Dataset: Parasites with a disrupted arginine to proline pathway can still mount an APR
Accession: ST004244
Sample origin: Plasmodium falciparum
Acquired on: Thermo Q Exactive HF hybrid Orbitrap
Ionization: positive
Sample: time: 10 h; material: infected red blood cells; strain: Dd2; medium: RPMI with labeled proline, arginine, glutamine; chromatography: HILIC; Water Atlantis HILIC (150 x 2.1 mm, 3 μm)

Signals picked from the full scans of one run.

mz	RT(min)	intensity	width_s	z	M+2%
229.143	1.81	4.1e5	7	-	-
546.284	1.82	9.1e5	4	1	7
76.179	1.82	4.0e5	4	-	-
512.300	1.83	1.5e6	4	1	6
683.606	1.83	6.0e5	4	1	-
149.059	1.83	3.9e5	3	-	-
269.247	1.83	3.5e5	4	1	-
478.315	1.83	4.9e5	4	1	-
657.591	1.84	2.6e6	3	1	10
447.382	1.84	1.5e6	4	1	4
149.096	1.84	1.4e6	10	-	-
730.680	1.84	1.2e6	4	1	15
707.604	1.84	8.1e5	2	1	12
636.555	1.84	8.1e5	4	-	-
448.305	1.84	4.9e5	5	-	-
438.226	1.84	4.8e5	4	1	-
702.648	1.84	3.4e5	3	1	-
638.571	1.84	1.1e6	3	1	-
612.555	1.84	7.8e5	3	1	9
610.539	1.84	4.2e5	3	1	-
640.587	1.84	3.6e5	3	1	-
223.988	1.85	1.0e6	5	-	-
250.987	1.85	1.6e6	5	-	-
270.278	1.85	6.7e5	4	1	-
421.316	1.86	4.3e5	3	1	-
393.285	1.88	1.2e6	5	-	-
449.148	1.88	1.0e6	4	1	-
729.649	1.88	5.0e5	4	-	-
376.258	1.88	4.3e5	6	-	-
203.091	1.88	6.9e5	5	1	-
522.237	1.88	5.8e5	4	1	-
157.049	1.88	5.8e5	4	-	-
219.195	1.88	5.3e5	5	1	-
277.127	1.89	2.0e6	5	1	-
77.956	1.89	8.3e5	1	-	-
699.602	1.89	5.9e5	6	1	-
723.599	1.90	9.0e5	3	1	13
746.675	1.91	1.5e6	4	1	14
98.984	1.91	1.4e6	4	-	-
329.148	1.91	5.1e5	4	1	-
670.610	1.91	3.4e5	3	-	-
646.612	1.91	3.1e6	3	1	-
630.617	1.91	2.2e6	3	1	11
77.956	1.91	1.4e6	3	-	-
77.957	1.91	8.7e5	3	-	-
78.067	1.91	6.7e5	4	-	-
650.644	1.91	4.9e5	3	1	13
78.068	1.91	4.3e5	4	-	-
175.402	1.91	3.9e5	4	-	-
284.294	1.91	3.7e5	4	-	-
665.595	1.91	3.4e5	3	1	-
211.109	1.92	9.0e5	3	1	-
174.149	1.92	4.7e5	4	-	-
156.138	1.92	6.6e5	3	1	-
622.612	1.92	5.9e5	3	1	-
155.047	1.92	3.6e5	3	-	-
628.601	1.92	1.2e6	3	1	-
195.138	1.92	4.2e5	5	-	-
620.596	1.93	6.9e5	3	1	-
496.243	1.93	3.5e5	3	1	-
178.086	1.94	7.2e5	3	1	-
210.112	1.94	5.7e5	3	1	-
401.340	1.94	5.6e5	2	1	-
182.154	1.94	4.9e5	3	-	-
641.259	1.94	3.9e5	3	1	-
139.075	1.94	3.7e5	7	-	-
158.027	1.95	9.7e5	16	-	-
135.080	1.95	2.0e6	3	-	-
568.565	1.95	1.2e6	3	1	-
566.549	1.95	8.5e5	3	1	-
269.128	1.96	9.8e5	8	-	-
118.065	1.96	6.3e5	18	-	-
520.508	1.97	2.2e6	2	1	11
493.217	1.97	6.0e5	2	1	-
375.154	1.97	5.3e5	2	1	-
723.599	1.97	4.0e5	4	1	-
91.054	1.97	1.8e6	1	-	-
186.221	1.97	1.4e6	7	-	-
163.075	1.97	6.9e5	5	-	-
540.534	1.97	6.7e5	3	1	-
536.503	1.97	4.6e5	3	1	-
354.284	1.97	4.2e5	4	-	-
107.085	1.97	2.0e6	2	-	-
637.622	1.97	9.3e5	2	1	-
100.075	1.98	2.8e6	1	-	-
295.117	1.99	2.7e6	4	1	-
117.070	1.99	5.2e5	4	-	-
239.127	1.99	4.8e5	7	1	-
196.169	1.99	3.1e6	2	-	-
397.200	1.99	3.0e6	4	1	3
91.054	1.99	2.2e6	1	-	-
107.085	1.99	2.2e6	3	1	-
103.801	1.99	1.9e6	3	-	-
103.802	1.99	1.7e6	4	-	-
488.300	1.99	1.4e6	4	-	-
133.065	1.99	1.2e6	5	1	-
108.058	1.99	1.0e6	4	-	-
339.344	1.99	1.0e6	3	-	-
108.059	1.99	8.1e5	5	-	-
105.070	1.99	5.8e5	5	-	-
104.052	1.99	5.0e5	4	-	-
147.065	1.99	4.7e5	4	-	-
104.053	1.99	4.2e5	4	-	-
129.055	1.99	3.8e5	4	-	-
100.075	2.00	2.8e6	2	-	-
458.253	2.00	3.4e5	3	1	102
446.253	2.01	3.7e5	6	-	-
489.303	2.01	3.7e5	4	-	-
383.326	2.01	1.8e6	4	1	-
453.166	2.01	6.1e5	4	-	-
244.190	2.01	5.7e5	4	-	-
115.066	2.01	4.0e5	6	-	-
387.192	2.01	3.0e6	3	1	-
416.199	2.01	3.8e5	5	-	-
100.075	2.02	3.0e6	12	-	-
91.054	2.02	1.7e6	2	1	-
226.180	2.02	1.1e6	4	1	-
247.226	2.02	7.3e5	3	1	-
420.346	2.02	3.8e5	3	-	-
432.255	2.03	3.7e5	2	-	-
264.994	2.04	4.3e5	2	-	-
443.205	2.04	8.5e5	2	1	-
565.565	2.04	4.1e5	3	1	-
196.169	2.04	3.4e6	25	1	-
192.138	2.04	2.1e6	3	1	-
74.096	2.04	1.2e6	9	-	-
399.321	2.04	8.1e5	3	1	-
284.294	2.04	5.9e5	3	1	-
492.258	2.04	5.5e5	2	1	-
194.154	2.04	4.2e5	62	-	-
282.029	2.04	3.9e5	4	-	-
237.992	2.06	1.1e6	4	-	-
501.988	2.06	6.1e5	3	-	-
474.248	2.06	1.4e6	2	1	-
327.263	2.06	1.2e6	3	1	-
256.117	2.06	8.9e5	3	1	-
223.976	2.06	7.3e5	4	-	-
338.092	2.06	7.2e5	4	-	-
354.336	2.06	7.0e5	3	-	-
283.050	2.06	6.2e5	3	-	-
451.172	2.06	5.5e5	2	1	-
266.000	2.06	4.6e5	4	-	-
537.535	2.06	3.4e5	3	1	-
123.081	2.07	1.0e6	6	-	-
717.612	2.07	9.1e5	3	-	-
249.205	2.07	7.2e5	3	-	-
228.232	2.07	6.1e5	3	1	-
224.091	2.07	5.7e5	3	-	-
350.325	2.07	3.5e5	4	-	-
352.320	2.07	9.3e5	3	1	-
277.200	2.07	8.1e5	3	1	-
171.138	2.07	7.1e5	3	1	-
294.227	2.08	6.7e5	3	1	-
462.211	2.08	3.4e6	3	1	4
445.185	2.08	3.1e6	3	1	-
170.117	2.08	8.1e5	2	1	-
718.615	2.08	5.5e5	3	-	-
336.310	2.08	4.8e5	3	1	-
467.167	2.08	4.3e5	2	1	-
307.247	2.08	3.9e5	2	-	-
109.101	2.09	8.4e5	4	-	-
75.737	2.09	5.7e5	2	-	-
153.091	2.09	5.6e5	5	-	-
256.263	2.09	4.5e5	3	-	-
322.294	2.09	3.9e5	2	-	-
305.268	2.09	3.6e5	2	-	-
75.738	2.09	3.5e5	2	-	-
291.252	2.09	1.3e6	2	1	-
308.279	2.09	1.1e6	2	1	-
169.086	2.09	5.3e5	4	-	-
183.113	2.09	5.3e5	2	-	-
233.174	2.09	4.7e5	2	-	-
225.148	2.09	3.9e5	5	-	-
394.352	2.09	3.5e5	3	-	-
235.190	2.10	1.1e6	2	1	-
279.179	2.10	6.1e5	2	-	-
141.091	2.10	5.3e5	5	-	-
200.201	2.10	4.7e5	2	-	-
221.138	2.10	4.1e5	2	-	-
181.122	2.10	3.9e5	3	-	-
123.081	2.10	1.5e6	3	-	-
476.263	2.10	1.1e6	1	1	-
153.077	2.10	6.3e5	9	-	-
336.325	2.10	5.8e5	2	1	-
235.154	2.10	5.4e5	2	-	-
329.149	2.10	5.4e5	3	1	-
121.101	2.10	4.4e5	3	-	-
490.243	2.10	4.3e5	3	-	-
343.258	2.10	4.2e5	2	-	-
166.086	2.10	4.1e5	2	-	-
380.336	2.10	4.0e5	2	-	-
424.362	2.10	3.6e5	2	-	-
255.112	2.11	2.7e6	3	-	-
328.320	2.11	2.6e6	2	1	-
315.133	2.11	2.5e6	3	1	-
326.304	2.11	2.2e6	2	1	-
195.087	2.11	2.1e6	7	1	-
279.093	2.11	2.1e6	2	1	-
183.078	2.11	1.9e6	2	-	-
172.169	2.11	1.4e6	2	-	-
297.132	2.11	1.2e6	2	1	14
361.138	2.11	8.3e5	3	-	-
101.060	2.11	7.7e5	3	-	-
293.195	2.11	7.4e5	2	-	-
282.278	2.11	7.1e5	2	1	-
115.075	2.11	6.7e5	3	-	-
375.154	2.11	6.3e5	3	1	-
298.273	2.11	5.7e5	2	1	-
345.144	2.11	5.0e5	3	1	-
377.170	2.11	5.0e5	2	1	-
89.060	2.11	4.6e5	3	-	-
361.175	2.11	4.5e5	2	-	-
280.263	2.11	4.4e5	2	-	-
283.143	2.11	4.0e5	3	-	-
413.195	2.11	3.9e5	2	1	-
347.159	2.11	3.9e5	2	-	-
368.263	2.11	3.8e5	2	-	-
324.289	2.11	3.8e5	2	-	-
460.196	2.11	3.6e5	2	-	-
476.191	2.11	3.5e5	2	1	-
391.149	2.11	3.5e5	2	-	-
107.070	2.11	6.9e5	2	-	-
212.164	2.11	4.8e5	2	-	-
296.258	2.11	4.3e5	2	-	-
316.284	2.11	3.8e5	2	-	-
301.117	2.12	3.3e6	2	1	-
181.026	2.12	2.3e6	2	1	-
226.180	2.12	2.3e6	2	1	-
244.190	2.12	1.8e6	2	1	-
333.144	2.12	1.6e6	2	1	-
97.065	2.12	7.2e5	8	-	-
183.101	2.12	5.4e5	3	-	-
95.085	2.12	5.1e5	3	-	-
137.096	2.12	4.1e5	5	-	-
242.211	2.12	3.9e5	2	-	-
212.091	2.12	3.8e5	3	-	-
443.169	2.12	3.5e5	2	-	-
193.159	2.12	3.4e5	2	-	-
207.159	2.12	2.0e6	9	-	-
147.931	2.12	1.9e6	2	-	-
149.931	2.12	1.9e6	2	-	-
188.957	2.12	1.7e6	2	-	-
603.534	2.12	1.6e6	2	1	8
190.957	2.12	1.6e6	2	-	-
171.149	2.12	1.6e6	6	1	-
172.133	2.12	1.3e6	5	-	-
340.046	2.12	1.2e6	12	-	-
313.273	2.12	1.1e6	3	1	-
601.518	2.12	1.1e6	2	1	-
577.518	2.12	8.9e5	2	1	-
339.288	2.12	8.8e5	3	1	-
575.502	2.12	7.3e5	2	1	-
155.106	2.12	7.3e5	3	-	-
211.133	2.12	6.2e5	10	1	-
599.503	2.12	5.7e5	2	1	-
285.046	2.12	4.7e5	12	-	-
217.107	2.12	4.4e5	2	-	-
167.106	2.12	3.9e5	3	-	-
209.117	2.12	3.7e5	3	-	-
111.080	2.12	3.4e5	9	-	-
391.052	2.12	3.4e5	11	-	-
118.065	2.14	8.4e5	16	-	-
369.351	2.14	6.4e5	4	-	-
216.085	2.15	1.0e6	8	-	-
158.027	2.15	1.8e6	8	1	6
141.000	2.15	6.4e5	8	-	-
250.987	2.17	2.0e6	4	-	-
728.168	2.17	7.6e5	5	1	29
499.056	2.17	4.8e5	12	-	-
236.114	2.17	3.6e5	11	-	-
265.003	2.19	2.4e6	3	-	-
250.987	2.19	2.3e6	2	-	-
336.052	2.19	7.2e5	12	-	-
177.043	2.19	5.7e5	11	-	-
179.040	2.19	5.2e5	12	-	-
448.050	2.19	5.1e5	12	-	-
342.043	2.19	4.5e5	11	-	-
393.049	2.19	3.8e5	9	-	-
444.056	2.20	7.4e5	12	-	-
501.053	2.20	3.7e5	12	-	-
497.059	2.20	3.6e5	12	-	-
717.059	2.20	3.5e5	11	-	-
100.075	2.22	2.6e6	2	-	-
250.987	2.22	2.3e6	1	-	-
171.149	2.22	8.9e5	7	-	-
338.049	2.23	1.4e6	11	-	-
446.053	2.23	7.9e5	12	-	-
100.075	2.24	2.8e6	3	-	-
715.062	2.24	6.2e5	12	-	-
250.987	2.25	2.4e6	2	-	-
713.065	2.25	7.7e5	11	-	-
711.068	2.25	6.9e5	12	-	-
265.003	2.27	1.6e6	2	-	-
100.075	2.28	2.8e6	1	-	-
250.987	2.28	2.5e6	2	-	-
100.075	2.30	2.9e6	2	-	-
265.003	2.31	1.5e6	1	-	-
171.149	2.31	5.9e5	2	-	-
100.075	2.32	2.8e6	1	-	-
171.149	2.33	5.8e5	3	-	-
250.987	2.34	2.6e6	5	-	-
197.173	2.34	3.9e5	7	1	-
265.003	2.35	1.7e6	4	-	-
250.987	2.39	2.4e6	2	-	-
460.268	2.39	8.7e5	9	1	5
701.617	2.39	4.2e5	5	1	15
118.065	2.39	4.3e5	2	-	-
171.149	2.40	5.5e5	4	-	-
195.087	2.40	1.2e6	1	-	-
195.087	2.42	1.4e6	1	-	-
100.075	2.43	2.8e6	1	-	-
250.987	2.43	2.4e6	3	1	-
102.128	2.44	1.7e6	6	-	-
201.232	2.44	4.1e5	2	-	-
100.075	2.44	3.1e6	1	-	-
153.077	2.44	6.1e5	4	-	-
195.087	2.44	1.8e6	1	-	-
158.027	2.45	8.6e5	7	-	-
201.232	2.46	4.5e5	1	-	-
265.003	2.47	1.0e6	11	-	-
195.087	2.47	2.5e6	2	-	-
153.077	2.47	7.4e5	2	-	-
171.149	2.47	5.0e5	2	-	-
196.169	2.48	3.1e6	7	1	-
102.128	2.48	2.3e6	2	-	-
186.221	2.48	1.6e6	3	-	-
201.232	2.48	6.5e5	1	-	-
250.987	2.49	2.4e6	3	-	-
100.075	2.49	3.2e6	3	-	-
195.087	2.50	2.9e6	2	1	-
153.077	2.50	9.6e5	10	-	-
197.173	2.50	4.2e5	7	-	-
102.128	2.51	2.5e6	4	1	-
207.159	2.51	1.2e6	4	-	-
431.205	2.51	4.8e5	3	1	-
195.088	2.51	2.9e6	1	1	-
448.232	2.51	7.3e5	3	1	-
183.078	2.51	3.4e5	3	-	-
301.117	2.52	1.9e6	5	1	-
186.221	2.52	1.9e6	1	-	-
681.648	2.52	1.4e6	2	1	11
315.133	2.52	1.2e6	2	1	-
199.180	2.52	1.0e6	2	1	-
333.144	2.52	1.0e6	6	-	-
172.169	2.52	6.0e5	2	1	-
300.289	2.52	2.1e6	2	1	-
226.180	2.52	1.8e6	1	1	2
328.320	2.52	1.0e6	2	1	-
326.304	2.52	9.1e5	2	1	-
100.075	2.53	3.0e6	3	-	-
244.190	2.53	1.6e6	2	1	-
158.027	2.53	8.3e5	2	-	-
224.185	2.54	9.8e5	3	1	-
151.096	2.54	3.6e5	3	-	-
186.221	2.54	2.7e6	2	-	-
212.164	2.54	3.7e5	3	1	-
279.093	2.54	9.7e5	3	1	-
158.027	2.54	8.2e5	2	-	-
201.232	2.54	7.8e5	4	-	-
250.987	2.56	2.4e6	10	-	-
201.232	2.56	8.3e5	1	-	-
179.128	2.56	4.2e5	3	-	-
172.133	2.56	4.0e5	3	-	-
195.087	2.56	2.0e6	8	-	-
201.232	2.58	7.6e5	3	-	-
158.027	2.58	8.9e5	3	-	-
118.065	2.58	4.8e5	12	-	-
171.149	2.60	2.0e6	2	-	-
100.075	2.61	3.1e6	5	-	-
361.138	2.61	6.2e5	15	1	-
630.190	2.61	4.1e5	11	-	-
102.091	2.61	3.8e5	7	-	-
193.143	2.61	3.6e5	6	-	-
186.221	2.62	2.9e6	1	-	-
172.133	2.62	1.8e6	2	-	-
102.128	2.62	2.1e6	2	-	-
158.027	2.62	9.4e5	1	-	-
74.096	2.62	8.7e5	15	-	-
172.133	2.63	2.0e6	5	1	-
155.106	2.63	5.1e5	4	-	-
109.101	2.63	3.5e5	8	1	-
172.152	2.64	4.4e5	6	-	-
158.027	2.65	9.0e5	2	-	-
196.169	2.66	3.2e6	11	-	-
186.221	2.67	3.2e6	6	-	-
102.128	2.67	2.0e6	2	-	-
201.232	2.67	5.4e5	2	-	-
155.106	2.67	4.1e5	2	-	-
158.027	2.68	9.7e5	2	-	-
100.075	2.68	2.8e6	3	-	-
118.065	2.68	4.4e5	3	-	-
141.000	2.69	4.0e5	1	-	-
195.087	2.71	1.6e6	2	-	-
141.000	2.72	3.6e5	4	-	-
100.075	2.73	3.0e6	2	-	-
125.090	2.73	1.6e6	1	1	-
651.144	2.73	1.1e6	14	-	-
195.088	2.74	1.8e6	2	-	-
102.128	2.74	1.6e6	5	-	-
250.987	2.74	9.6e5	3	-	-
